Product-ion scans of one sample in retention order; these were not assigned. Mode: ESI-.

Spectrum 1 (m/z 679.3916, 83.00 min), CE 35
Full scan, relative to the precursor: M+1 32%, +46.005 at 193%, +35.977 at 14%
[235.0747,5], [287.1593,9], [305.1871,6], [397.2725,100]
[415.2028,40]

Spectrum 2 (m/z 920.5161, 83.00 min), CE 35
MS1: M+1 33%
[339.2567,23], [400.4100,25], [401.0198,12], [487.0952,13]
[514.7648,20], [552.3313,58], [562.5627,15], [646.0795,16]
[658.6430,11], [685.2634,12], [730.5092,26], [755.5226,14]
[764.8801,32], [771.4323,85], [789.7650,27], [814.3089,20]
[826.3245,32], [842.8802,18], [847.6863,31], [848.5582,15]
[856.5851,27], [857.2637,11], [860.3265,73], [874.2404,42]
[875.7835,62], [876.5226,55], [902.1508,100], [902.8796,84]

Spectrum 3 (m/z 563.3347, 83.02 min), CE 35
[273.2077,14], [291.0932,31], [333.1518,81], [382.4104,5]
[502.3638,32], [503.4630,9], [527.4086,23], [545.3755,100]

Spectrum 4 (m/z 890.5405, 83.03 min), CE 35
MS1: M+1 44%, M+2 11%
[293.2845,54], [295.2930,19], [306.3730,10], [419.3466,9]
[431.2220,10], [493.3635,9], [544.5942,17], [598.4813,9]
[646.3039,9], [669.4640,12], [712.4566,10], [741.4972,100]
[743.7101,21], [759.2867,17], [808.8870,13], [811.9986,10]
[812.6209,32], [826.6077,75], [829.8959,21], [830.5327,100]
[831.5768,16], [844.2341,45], [844.9357,8], [846.0474,20]
[854.6126,12], [868.2966,12], [872.2763,24], [875.7093,10]

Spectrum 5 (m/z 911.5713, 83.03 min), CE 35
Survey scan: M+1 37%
[682.5174,18], [780.4313,41], [893.6566,100]

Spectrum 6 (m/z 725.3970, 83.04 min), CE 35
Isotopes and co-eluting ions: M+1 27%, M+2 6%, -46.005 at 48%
[264.9758,8], [279.2303,7], [383.2662,4], [396.9347,4]
[553.6377,6], [594.4559,5], [663.8362,5], [673.3443,5]
[679.3026,100], [680.3416,98], [681.7381,13], [682.5359,9]
[707.8442,9], [708.6418,6]

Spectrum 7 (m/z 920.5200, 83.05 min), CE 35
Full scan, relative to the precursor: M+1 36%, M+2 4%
[323.1170,14], [400.4691,22], [401.4432,31], [414.9792,10]
[520.7061,24], [568.1614,16], [580.1708,13], [604.7164,9]
[646.6848,16], [673.6858,20], [688.1927,19], [710.6158,11]
[765.3912,14], [771.5679,100], [782.3594,9], [789.0021,44]
[797.5728,20], [803.5407,46], [819.8936,12], [824.3420,17]
[840.8922,11], [858.6735,24], [860.4495,52], [874.3078,9]
[875.7339,35], [876.6778,40], [890.6335,20], [902.5976,35]

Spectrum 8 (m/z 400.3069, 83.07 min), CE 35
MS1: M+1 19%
[356.3597,100]

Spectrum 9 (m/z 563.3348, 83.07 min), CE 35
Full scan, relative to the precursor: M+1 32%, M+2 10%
[273.1366,12], [291.1364,27], [333.1309,74], [382.2737,6]
[502.3301,18], [503.5074,7], [527.3912,25], [545.3609,100]

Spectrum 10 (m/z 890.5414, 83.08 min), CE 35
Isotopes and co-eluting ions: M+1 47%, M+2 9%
[293.1590,20], [309.2000,10], [323.2837,9], [463.3220,9]
[593.4098,12], [611.2933,9], [646.5067,14], [706.7840,12]
[724.9648,16], [741.4863,84], [749.6343,12], [767.7734,9]
[793.0770,11], [794.7780,13], [808.4091,9], [812.4921,16]
[816.5285,10], [826.4200,58], [830.3615,100], [831.3704,20]
[843.8756,26], [844.5577,21], [845.8656,11], [846.8000,15]
[854.3039,12], [860.5692,8], [872.0776,8], [872.7018,38]

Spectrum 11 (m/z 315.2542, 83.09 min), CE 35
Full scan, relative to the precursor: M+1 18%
[153.0160,4], [171.1152,9], [279.3060,11], [295.2440,7]
[297.2769,100]

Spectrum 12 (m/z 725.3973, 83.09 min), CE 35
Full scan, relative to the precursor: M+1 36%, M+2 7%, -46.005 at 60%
[255.2744,4], [279.2949,6], [311.1830,4], [397.1924,6]
[429.3375,5], [447.2798,5], [516.1152,4], [610.8536,4]
[679.1779,93], [680.3256,100], [681.5624,7], [695.6992,7]
[704.0475,6], [707.5171,11], [708.5757,7]

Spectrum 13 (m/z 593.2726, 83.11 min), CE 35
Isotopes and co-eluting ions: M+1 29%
[223.0812,5], [241.0361,49], [242.1528,13], [277.2422,61]
[278.2383,100], [279.2101,13], [315.0729,40], [316.1378,30]
[317.2200,7], [413.2958,23], [414.2518,69], [415.3301,8]

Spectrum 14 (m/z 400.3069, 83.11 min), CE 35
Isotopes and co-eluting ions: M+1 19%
[356.4341,100]

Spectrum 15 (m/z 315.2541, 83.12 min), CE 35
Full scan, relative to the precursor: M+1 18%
[152.9845,5], [171.0845,8], [270.2343,7], [279.2440,12]
[295.2310,9], [297.2892,100]

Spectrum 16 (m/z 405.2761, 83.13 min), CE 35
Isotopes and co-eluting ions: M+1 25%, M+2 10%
[126.9161,34], [127.9218,5], [145.0247,19], [343.3870,22]
[361.3725,16], [387.3347,100], [388.3359,6]

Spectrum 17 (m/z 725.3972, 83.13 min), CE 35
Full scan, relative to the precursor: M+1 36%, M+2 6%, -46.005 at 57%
[280.2110,4], [397.1732,6], [445.2711,4], [679.3216,100]
[680.3719,68], [690.2609,6], [708.5022,6]

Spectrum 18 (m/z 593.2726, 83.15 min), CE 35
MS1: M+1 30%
[222.9191,4], [241.0221,54], [241.9867,15], [277.2373,67]
[278.2859,100], [279.2480,15], [315.1097,48], [316.0825,27]
[317.1355,6], [413.3036,20], [414.2516,70], [415.1931,10]

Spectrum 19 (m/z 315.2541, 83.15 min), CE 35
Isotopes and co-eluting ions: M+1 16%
[171.1519,7], [270.2452,6], [279.2819,12], [295.3138,8]
[297.2916,100]

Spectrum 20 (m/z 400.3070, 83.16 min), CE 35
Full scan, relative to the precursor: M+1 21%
[356.3441,100]

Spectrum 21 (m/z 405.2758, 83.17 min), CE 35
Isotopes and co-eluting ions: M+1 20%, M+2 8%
[127.0385,28], [145.0699,24], [343.3523,24], [361.2997,13]
[387.3249,100]

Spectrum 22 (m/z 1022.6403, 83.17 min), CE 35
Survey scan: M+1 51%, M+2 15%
[339.3284,5], [452.3365,5], [680.5343,20], [794.5153,7]
[847.6481,4], [986.6471,12], [1004.6073,100]

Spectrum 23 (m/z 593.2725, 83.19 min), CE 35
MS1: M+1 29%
[241.0136,44], [242.0922,16], [243.0471,9], [277.2311,57]
[278.3025,100], [279.3058,20], [315.1583,41], [316.1119,20]
[317.0105,14], [413.2375,27], [414.2781,68], [415.3278,14]

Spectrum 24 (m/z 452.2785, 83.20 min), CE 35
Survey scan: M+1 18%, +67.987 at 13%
[255.2633,100]

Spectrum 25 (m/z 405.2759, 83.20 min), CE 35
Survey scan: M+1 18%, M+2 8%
[126.9358,35], [145.0262,22], [343.3965,20], [361.3897,12]
[387.2984,100], [388.3916,5]

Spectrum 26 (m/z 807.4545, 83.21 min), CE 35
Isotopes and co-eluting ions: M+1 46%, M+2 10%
[241.1414,4], [313.1747,6], [352.8938,7], [479.5323,4]
[494.6746,5], [499.4872,23], [521.7908,8], [541.3403,9]
[585.4354,8], [595.7070,6], [619.0640,8], [639.3346,8]
[657.5403,100], [670.7346,5], [732.8226,7], [746.4778,17]
[747.4129,33], [748.5468,5], [760.7826,5], [761.6281,4]
[762.6608,12], [763.6578,29], [771.3944,13], [776.7138,11]
[777.7056,10], [788.4677,11], [789.5140,10], [798.5858,13]

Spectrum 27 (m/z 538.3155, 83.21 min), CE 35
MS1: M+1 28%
[478.4066,100]

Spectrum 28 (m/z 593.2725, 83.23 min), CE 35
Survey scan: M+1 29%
[241.0015,38], [277.3267,100], [315.0894,44], [413.2300,51]

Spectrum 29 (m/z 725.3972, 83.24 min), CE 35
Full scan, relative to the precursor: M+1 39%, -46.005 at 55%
[265.3193,8], [279.2034,12], [462.1708,5], [664.7137,4]
[679.2587,100], [680.7138,4]

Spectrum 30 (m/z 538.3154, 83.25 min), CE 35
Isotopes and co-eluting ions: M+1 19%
[478.4302,100]

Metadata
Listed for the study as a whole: food metagenome, blank sample
Instrument: LTQ-FT (Thermo Fisher Scientific)
Run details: organism: food metagenome; food: Natto
Study: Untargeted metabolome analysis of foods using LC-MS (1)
